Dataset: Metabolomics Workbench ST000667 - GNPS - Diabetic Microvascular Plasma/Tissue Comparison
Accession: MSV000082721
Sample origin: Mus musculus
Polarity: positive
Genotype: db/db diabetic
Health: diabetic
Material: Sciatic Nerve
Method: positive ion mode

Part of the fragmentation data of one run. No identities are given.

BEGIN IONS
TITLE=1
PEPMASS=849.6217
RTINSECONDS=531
550.4249 117
575.5291 119
576.5046 179
598.2163 61
641.2935 32
664.5928 96
664.6274 225
665.4488 48
684.3096 98
684.3409 195
689.6159 49
689.6452 999
751.5466 34
813.7029 106
814.6210 107
814.6754 266
828.1041 179
832.6447 108
846.9107 54
END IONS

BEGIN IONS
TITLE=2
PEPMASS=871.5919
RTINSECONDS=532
116.9695 45
184.0733 588
185.0772 124
195.0346 999
339.2931 42
577.5098 55
589.4807 129
615.5013 235
675.6975 39
685.5947 79
686.6188 578
689.6238 169
689.6538 306
690.6592 194
691.6678 279
711.6046 61
711.6313 132
773.5558 42
809.6218 65
813.6646 43
813.7037 87
852.6506 381
853.6481 133
853.6797 67
853.7256 355
854.6793 100
854.7480 67
871.5817 232
END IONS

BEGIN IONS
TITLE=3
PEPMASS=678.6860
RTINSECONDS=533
59.0638 157
247.2063 21
252.2679 43
264.2629 5
266.2915 11
282.2713 17
563.5259 28
602.6046 33
620.6298 54
660.6110 69
660.6719 69
661.5199 60
661.5910 52
678.6863 999
END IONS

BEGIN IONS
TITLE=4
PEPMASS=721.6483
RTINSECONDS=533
263.2381 27
421.3319 372
422.3345 490
423.3477 357
424.3510 496
601.5184 183
602.5226 999
704.5864 124
END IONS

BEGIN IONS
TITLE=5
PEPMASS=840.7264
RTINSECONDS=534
264.2687 173
642.6541 110
660.6635 357
678.6798 50
822.7131 999
840.7219 679
END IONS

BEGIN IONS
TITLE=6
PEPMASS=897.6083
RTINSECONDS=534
184.0750 147
195.0364 253
207.9984 30
622.4694 43
703.5296 55
703.6508 42
725.6432 71
849.6443 59
886.7255 999
887.7281 43
888.7285 79
889.7208 45
889.7624 25
END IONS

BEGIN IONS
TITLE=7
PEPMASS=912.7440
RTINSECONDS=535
184.0745 39
595.4689 17
597.4821 103
599.4993 48
615.4980 30
859.7181 22
877.7234 758
912.7403 999
END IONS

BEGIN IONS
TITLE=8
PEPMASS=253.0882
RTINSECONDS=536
59.0635 359
88.9373 36
114.9522 27
116.9686 704
134.9796 65
152.9866 32
195.0364 999
253.0886 155
END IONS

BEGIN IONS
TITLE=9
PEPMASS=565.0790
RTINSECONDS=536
116.9675 37
195.0359 252
237.0861 24
268.9456 24
311.0042 43
329.0059 213
353.0422 44
371.0554 999
565.0784 60
END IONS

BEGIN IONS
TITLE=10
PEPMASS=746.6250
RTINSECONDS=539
184.0719 28
247.2404 13
271.2446 11
289.2517 28
310.3109 105
311.3156 16
339.2889 128
397.3358 13
421.3286 59
423.3431 89
431.3158 19
447.3428 80
449.3624 78
451.3725 21
552.5986 14
553.4936 19
573.4741 16
573.4973 16
603.5186 33
605.5421 105
627.5342 249
713.5616 115
713.5920 14
728.5488 23
729.5617 20
729.5962 126
744.1542 11
746.6201 999
END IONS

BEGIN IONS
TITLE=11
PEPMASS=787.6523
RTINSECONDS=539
59.0640 42
97.0788 12
123.0937 7
184.0730 111
602.5190 70
625.6277 19
727.5043 71
787.6423 999
END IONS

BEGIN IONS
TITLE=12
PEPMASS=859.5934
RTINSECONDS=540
116.9679 69
184.0733 402
185.0712 92
195.0367 999
275.2057 56
547.4782 119
548.4731 79
560.4423 104
561.4297 128
561.4526 80
562.4780 48
572.4799 48
576.5026 65
586.4493 131
587.4563 82
588.4709 164
602.5156 199
662.6765 261
674.6047 290
680.6688 88
680.7012 53
709.6260 108
713.5677 54
786.6052 114
824.6619 136
842.6954 668
842.7282 153
842.7501 69
END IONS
